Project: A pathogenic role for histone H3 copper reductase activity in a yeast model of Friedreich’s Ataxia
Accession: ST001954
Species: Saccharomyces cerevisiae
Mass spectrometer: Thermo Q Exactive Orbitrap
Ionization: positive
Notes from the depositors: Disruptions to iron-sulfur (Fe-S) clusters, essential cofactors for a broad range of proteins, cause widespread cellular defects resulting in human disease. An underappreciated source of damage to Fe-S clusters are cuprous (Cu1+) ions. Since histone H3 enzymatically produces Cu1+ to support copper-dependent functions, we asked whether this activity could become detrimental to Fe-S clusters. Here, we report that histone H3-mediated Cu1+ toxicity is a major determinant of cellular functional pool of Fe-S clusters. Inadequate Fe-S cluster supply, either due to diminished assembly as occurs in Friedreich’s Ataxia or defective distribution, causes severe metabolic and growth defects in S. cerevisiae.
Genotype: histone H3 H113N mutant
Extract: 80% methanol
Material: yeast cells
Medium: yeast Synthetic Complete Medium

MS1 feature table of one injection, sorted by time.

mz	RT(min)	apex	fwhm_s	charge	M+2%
330.0730	10.41	3.5e5	22	-	-
340.0808	10.41	2.9e5	13	-	-
234.0771	10.41	2.1e5	28	-	-
212.1763	10.41	1.9e5	25	-	-
315.1585	10.41	1.9e5	31	-	-
229.1480	10.41	1.7e5	25	-	-
156.0984	10.41	1.7e5	43	-	-
156.1287	10.41	1.7e5	55	-	-
189.1879	10.41	1.5e5	15	-	-
358.1642	10.41	9.7e4	49	-	-
264.9941	10.41	9.6e4	22	-	-
452.1333	10.41	9.4e4	19	-	-
230.6352	10.41	9.1e4	19	-	-
189.0878	10.41	7.6e4	40	-	-
372.6092	10.41	7.3e4	15	-	-
95.0609	10.41	7.0e4	84	-	-
346.1245	10.41	6.9e4	13	-	-
251.1609	10.41	6.3e4	28	-	-
588.1099	10.41	6.2e4	12	-	-
462.1577	10.41	5.9e4	64	-	-
274.0858	10.41	5.9e4	40	-	-
142.0865	10.41	5.8e4	140	-	-
189.1491	10.41	5.7e4	12	-	-
423.1830	10.41	5.7e4	49	-	-
212.0784	10.41	5.1e4	72	-	-
151.1232	10.41	4.4e4	123	-	-
195.0767	10.41	3.3e4	25	-	-
142.0977	10.46	6.5e5	58	1	-
188.1158	10.46	1.6e5	12	-	-
415.7276	10.46	1.4e5	22	2	-
156.0846	10.46	1.3e5	22	-	-
218.1501	10.46	8.0e4	16	-	-
342.6021	10.46	7.6e4	15	-	-
375.2237	10.46	7.1e4	12	-	-
156.0663	10.46	4.8e4	12	-	-
250.0510	10.46	4.2e4	16	-	-
76.0764	10.46	3.9e4	28	-	-
139.0866	10.46	3.4e4	75	-	-
343.1531	10.46	3.4e4	22	-	-
92.0712	10.46	3.3e4	22	-	-
174.1127	10.46	2.7e4	31	-	-
90.0556	10.52	7.3e5	25	-	-
194.0848	10.52	3.9e5	144	-	-
175.1192	10.52	3.4e5	25	-	-
635.1429	10.52	2.6e5	12	-	-
157.0740	10.52	2.4e5	58	-	-
156.0552	10.52	2.1e5	12	-	-
440.1164	10.52	2.0e5	15	-	-
189.1310	10.52	2.0e5	12	-	-
367.1647	10.52	1.8e5	19	-	-
156.0701	10.52	1.7e5	25	-	-
190.1572	10.52	1.5e5	15	-	-
156.0243	10.52	1.5e5	55	-	-
205.1806	10.52	1.2e5	53	2	-
249.1558	10.52	1.2e5	22	-	-
520.1823	10.52	1.1e5	49	-	-
233.1498	10.52	4.6e4	12	-	-
136.0759	10.52	3.5e4	22	-	-
171.1129	10.57	1.3e6	93	1	-
104.0711	10.57	1.0e6	12	1	-
385.1338	10.57	6.4e5	15	2	-
400.2442	10.57	2.1e5	137	1	-
194.1177	10.57	1.3e5	146	-	-
383.2176	10.57	1.1e5	140	-	-
136.0428	10.57	7.7e4	90	-	-
241.1549	10.57	7.7e4	140	-	-
497.9821	10.57	7.2e4	9	-	-
371.1310	10.57	6.9e4	15	-	-
256.1659	10.57	6.5e4	79	-	-
382.2003	10.57	5.6e4	25	-	-
76.0216	10.57	5.4e4	12	-	-
446.1998	10.57	4.5e4	12	-	-
170.1176	10.57	3.5e4	44	-	-
163.0795	10.57	3.4e4	34	-	-
211.1080	10.57	2.6e4	68	-	-
259.0926	10.62	3.0e5	12	-	-
212.0869	10.62	2.1e5	87	-	-
712.2391	10.62	2.0e5	15	-	-
308.5825	10.62	2.0e5	12	-	-
213.0944	10.62	1.6e5	126	-	-
212.0581	10.62	1.5e5	22	-	-
304.6979	10.62	8.8e4	18	-	-
411.2408	10.62	8.7e4	12	-	-
467.9973	10.62	7.6e4	12	-	-
228.1233	10.62	7.1e4	128	-	-
484.1169	10.62	6.4e4	12	-	-
376.3423	10.62	5.8e4	37	-	-
313.1754	10.62	5.6e4	126	-	-
247.0481	10.62	5.1e4	15	-	-
233.1019	10.62	5.0e4	31	-	-
297.1597	10.62	3.4e4	28	-	-
211.1441	10.62	2.5e4	18	-	-
240.1428	10.62	2.3e4	18	-	-
342.6200	10.67	4.5e5	15	2	-
357.6218	10.67	3.2e5	12	-	-
168.9898	10.67	3.1e5	12	-	-
684.2328	10.67	1.4e5	18	1	-
212.0112	10.67	1.3e5	34	-	-
397.3003	10.67	3.7e4	12	-	-
230.9953	10.72	1.0e6	12	-	-
654.1054	10.72	7.8e5	12	1	-
328.1123	10.72	7.0e5	16	2	-
363.0156	10.72	5.7e5	12	-	-
279.5696	10.72	5.0e5	12	-	-
135.0237	10.72	2.8e5	12	-	-
194.1389	10.72	2.1e5	28	-	-
137.9833	10.72	8.4e4	12	-	-
509.1551	10.72	8.2e4	12	-	-
244.0237	10.72	7.7e4	16	-	-
278.0870	10.72	7.3e4	12	-	-
202.9975	10.72	6.1e4	16	-	-
218.9750	10.72	3.3e4	19	-	-
152.0707	10.72	2.7e4	65	-	-
111.0445	10.72	2.3e4	56	-	-
346.0583	10.77	7.8e5	13	-	-
263.0874	10.77	4.1e5	16	-	-
576.0468	10.77	2.3e5	13	-	-
461.0525	10.77	2.1e5	13	-	-
248.0911	10.77	1.9e5	13	-	-
314.1092	10.77	1.5e5	13	-	-
70.0658	10.77	1.2e5	9	-	-
253.0464	10.77	8.4e4	16	-	-
329.1106	10.77	6.2e4	12	-	-
168.0691	10.77	4.7e4	78	-	-
205.0865	10.77	3.3e4	44	-	-
177.0871	10.83	9.8e5	16	1	-
250.0618	10.83	7.5e5	13	2	-
277.0319	10.83	5.3e5	16	-	-
294.0584	10.83	5.0e5	16	-	-
136.0618	10.83	4.8e5	31	-	-
133.1385	10.83	4.6e5	16	-	-
133.1133	10.83	4.3e5	19	-	-
259.0213	10.83	4.1e5	16	-	-
559.0893	10.83	3.9e5	13	-	-
133.0912	10.83	3.8e5	13	-	-
461.1219	10.83	2.8e5	13	-	-
212.1058	10.83	1.9e5	56	-	-
145.0973	10.83	1.6e5	16	-	-
409.1218	10.83	1.4e5	12	-	-
249.0717	10.83	1.3e5	16	-	-
133.1072	10.83	8.4e4	16	-	-
113.1077	10.83	7.4e4	28	-	-
308.1094	10.83	7.3e4	44	-	-
380.7009	10.83	5.0e4	22	-	-
245.0770	10.83	4.4e4	13	-	-
134.0944	10.88	6.5e5	13	-	-
499.1163	10.88	6.0e5	16	1	-
265.1869	10.88	5.5e5	16	1	-
70.0659	10.88	2.8e5	13	-	-
593.2119	10.88	1.7e5	12	-	-
249.1635	10.88	1.3e5	25	-	-
691.1794	10.88	1.2e5	12	-	-
159.1128	10.88	1.1e5	65	-	-
155.0791	10.88	6.8e4	47	-	-
538.1480	10.88	4.7e4	16	-	-
212.1117	10.88	4.2e4	44	-	-
97.0765	10.88	3.9e4	22	-	-
344.1849	10.93	1.5e6	16	1	4
90.0555	10.93	6.5e5	25	-	-
133.0915	10.93	4.1e5	19	-	-
133.0555	10.93	3.3e5	16	-	-
133.1370	10.93	2.0e5	16	-	-
116.0570	10.93	1.9e5	16	-	-
116.0370	10.93	1.0e5	22	-	-
639.0342	10.93	8.8e4	12	-	-
117.0680	10.93	7.7e4	19	-	-
353.9976	10.93	4.7e4	16	-	-
196.0933	10.93	4.7e4	13	-	-
115.0543	10.93	3.5e4	16	-	-
141.0659	10.93	3.1e4	65	-	-
502.0024	10.98	1.3e6	12	1	-
133.0803	10.98	6.1e5	19	-	-
142.0976	10.98	5.7e5	19	-	-
444.0315	10.98	3.7e5	22	1	-
484.9756	10.98	3.3e5	12	1	-
523.9719	10.98	2.7e5	12	1	-
547.9719	10.98	2.6e5	12	1	-
617.0657	10.98	2.5e5	12	-	-
188.1758	10.98	2.4e5	47	-	-
116.0837	10.98	1.7e5	22	-	-
506.9442	10.98	1.6e5	16	-	-
347.0934	10.98	1.6e5	12	-	-
139.0180	10.98	1.2e5	47	-	-
440.1810	10.98	1.2e5	28	-	-
564.9982	10.98	1.1e5	16	-	-
133.0834	10.98	1.1e5	25	-	-
257.1529	10.98	9.7e4	13	-	-
106.0867	10.98	5.8e4	35	-	-
125.0381	10.98	2.9e4	37	-	-
136.0759	10.98	2.7e4	40	-	-
297.0567	11.04	9.1e5	16	1	14
256.0302	11.04	5.3e5	16	1	16
210.0611	11.04	4.3e5	16	-	-
274.0407	11.04	2.5e5	16	-	-
164.0669	11.04	1.8e5	50	-	-
190.1319	11.04	6.6e4	22	-	-
212.0707	11.04	4.1e4	44	-	-
311.6925	11.04	3.8e4	29	-	-
98.0606	11.04	3.6e4	56	-	-
193.0344	11.04	3.6e4	19	-	-
